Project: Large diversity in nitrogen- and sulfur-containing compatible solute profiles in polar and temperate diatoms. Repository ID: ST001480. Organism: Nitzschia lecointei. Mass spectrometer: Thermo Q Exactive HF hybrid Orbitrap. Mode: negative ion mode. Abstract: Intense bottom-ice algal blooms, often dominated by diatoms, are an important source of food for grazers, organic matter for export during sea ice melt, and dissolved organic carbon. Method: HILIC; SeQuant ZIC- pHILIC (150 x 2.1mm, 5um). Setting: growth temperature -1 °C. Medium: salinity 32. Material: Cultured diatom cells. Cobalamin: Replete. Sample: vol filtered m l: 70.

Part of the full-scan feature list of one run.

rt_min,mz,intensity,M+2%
0.08,61.987,4.8e7,-
0.08,85.998,9.9e6,-
0.08,68.013,7.4e6,-
0.08,131.035,5.9e6,-
0.08,82.029,3.6e6,-
0.08,108.019,3.0e6,-
0.08,86.024,3.0e6,-
0.08,69.008,2.4e6,-
0.08,98.024,2.1e6,-
0.08,72.992,1.5e6,-
0.08,74.024,9.2e5,-
0.08,114.019,8.9e5,-
0.10,116.927,2.6e7,-
0.10,156.012,1.8e7,4
0.10,80.964,1.4e7,-
0.10,96.959,8.8e6,-
0.10,60.008,8.4e6,-
0.10,85.028,3.2e6,-
0.10,71.013,3.0e6,-
0.10,117.928,2.9e6,-
0.10,216.854,2.7e6,-
0.10,96.008,2.0e6,-
0.10,75.008,2.0e6,-
0.10,184.007,1.9e6,-
0.10,114.933,1.4e6,-
0.10,115.003,1.2e6,-
0.10,99.925,1.1e6,-
0.10,88.987,1.0e6,-
0.10,72.008,1.0e6,-
0.10,87.008,9.2e5,-
0.10,112.998,9.2e5,-
0.10,89.043,8.6e5,-
0.10,101.023,8.4e5,-
0.10,73.028,8.3e5,-
0.10,118.926,7.9e5,-
0.15,61.987,8.1e6,-
0.15,61.000,7.7e5,-
0.16,255.233,1.4e6,-
0.16,283.264,1.3e6,-
0.19,212.075,8.8e7,4
0.19,61.000,1.1e6,-
0.22,106.040,1.3e7,-
0.22,65.013,1.7e6,-
0.22,107.035,1.5e6,-
0.22,132.056,1.1e6,-
0.22,92.024,9.4e5,-
0.22,81.045,8.0e5,-
0.24,83.024,2.4e6,-
0.24,82.040,1.2e6,-
0.25,60.967,7.5e5,-
0.27,60.982,8.2e5,-
0.35,60.983,1.2e6,-
0.37,60.008,1.6e6,-
0.51,106.040,4.3e6,-
0.51,65.013,9.2e5,-
0.54,60.983,1.1e6,-
0.57,60.967,8.0e5,-
0.59,61.001,1.1e6,-
0.62,106.040,4.2e6,-
0.63,61.987,5.3e6,-
0.65,60.967,8.7e5,-
0.71,106.040,6.9e6,-
0.71,107.035,1.4e6,-
0.71,132.056,8.3e5,-
0.76,109.040,8.1e5,-
0.76,91.029,7.5e5,-
0.77,60.983,1.0e6,-
0.88,61.987,5.5e6,-
0.94,60.983,1.2e6,-
0.98,106.040,5.3e6,-
0.99,60.967,8.4e5,-
1.02,61.001,1.1e6,-
1.04,61.987,5.2e6,-
1.07,60.983,1.1e6,-
1.12,61.017,8.0e5,-
1.13,107.035,1.7e6,-
1.13,132.056,1.1e6,-
1.13,60.967,1.1e6,-
1.13,91.029,9.5e5,-
1.13,109.040,8.5e5,-
1.17,60.967,1.1e6,-
1.29,106.040,8.3e6,-
1.29,107.035,1.6e6,-
1.29,132.056,1.1e6,-
1.31,60.983,9.9e5,-
1.37,61.987,5.5e6,-
1.43,106.040,5.6e6,-
1.43,83.024,1.5e6,-
1.43,107.035,9.6e5,-
1.43,91.029,9.3e5,-
1.43,109.040,9.0e5,-
1.43,82.040,7.8e5,-
1.46,60.008,1.6e6,-
1.46,60.983,1.3e6,-
1.51,60.967,9.0e5,-
1.54,60.984,1.1e6,-
1.66,311.169,1.5e6,-
1.66,297.153,1.3e6,-
1.72,61.001,1.0e6,-
1.74,61.987,5.1e6,-
1.74,315.197,2.0e6,-
1.74,275.202,1.5e6,-
1.76,247.170,8.4e7,1
1.76,249.186,7.3e6,-
1.76,317.212,2.2e6,-
1.76,325.202,1.2e6,-
1.76,162.982,1.1e6,-
1.76,251.202,1.1e6,-
1.77,118.991,9.8e5,-
1.77,293.176,7.6e5,-
1.79,333.208,6.1e6,4
1.79,60.983,1.2e6,-
1.80,199.170,1.6e7,-
1.82,575.254,4.9e6,7
1.82,60.984,7.5e5,-
1.83,349.202,1.6e6,-
1.85,337.239,3.5e6,4
1.86,171.138,2.5e6,-
1.88,311.187,1.5e6,-
1.89,172.138,3.1e6,-
1.89,355.249,8.2e5,-
1.92,157.123,6.2e6,-
1.92,106.040,3.9e6,-
1.94,61.987,4.9e6,-
1.98,61.000,1.3e6,-
2.00,143.107,3.7e6,-
2.01,309.207,1.1e6,-
2.01,60.967,7.7e5,-
2.03,223.134,1.2e6,-
2.03,60.983,1.2e6,-
2.11,61.987,5.1e6,-
2.11,129.091,1.4e6,-
2.14,201.149,1.5e6,-
2.15,116.927,1.9e6,-
2.21,61.000,1.3e6,-
2.24,61.987,5.1e6,-
2.29,115.075,2.5e6,-
2.31,60.008,1.8e6,-
2.31,60.983,1.2e6,-
2.34,61.001,1.1e6,-
2.37,60.967,8.1e5,-
2.40,106.040,6.2e6,-
2.40,107.035,9.9e5,-
2.41,61.987,4.9e6,-
2.46,61.002,8.1e5,-
2.48,116.927,1.7e6,-
2.52,124.990,1.3e6,-
2.54,96.959,1.2e6,-
2.55,61.987,5.3e6,-
2.60,106.040,5.4e6,-
2.60,101.060,2.4e6,-
2.60,107.035,1.0e6,-
2.64,60.983,1.1e6,-
2.66,121.028,2.1e7,-
2.66,209.045,3.4e6,-
2.66,318.102,3.2e6,-
2.67,83.024,1.5e6,-
2.69,91.021,1.0e7,3
2.69,172.061,4.3e6,-
2.69,645.314,3.5e6,-
2.69,129.055,1.3e6,-
2.69,74.990,1.2e6,-
2.69,178.026,1.0e6,-
2.69,367.213,9.5e5,-
2.69,357.062,9.1e5,-
2.70,85.028,1.3e6,-
2.70,87.044,1.2e6,-
2.78,61.987,5.1e6,-
2.81,83.024,1.3e6,-
2.87,61.987,4.9e6,-
2.92,61.987,5.0e6,-
2.97,166.054,1.5e6,-
3.06,60.967,1.0e6,-
3.09,61.987,5.3e6,-
3.10,106.040,7.6e6,-
3.10,83.024,2.3e6,-
3.10,107.035,1.4e6,-
3.10,109.040,1.2e6,-
3.10,82.040,1.1e6,-
3.10,91.029,1.1e6,-
3.10,132.056,8.4e5,-
3.10,92.024,7.8e5,-
3.12,60.983,1.1e6,-
3.17,61.000,1.3e6,-
3.27,60.967,9.2e5,-
3.31,61.987,4.7e6,-
3.32,106.040,5.1e6,-
3.32,82.953,1.1e6,-
3.32,107.035,7.8e5,-
3.35,60.983,8.0e5,-
3.35,76.969,7.5e5,-
3.40,60.983,1.1e6,-
3.43,61.987,4.7e6,-
3.44,61.001,1.3e6,-
3.54,106.040,9.7e6,-
3.54,83.024,3.1e6,-
3.54,107.035,1.8e6,-
3.54,109.040,1.7e6,-
3.54,82.040,1.3e6,-
3.54,91.029,1.3e6,-
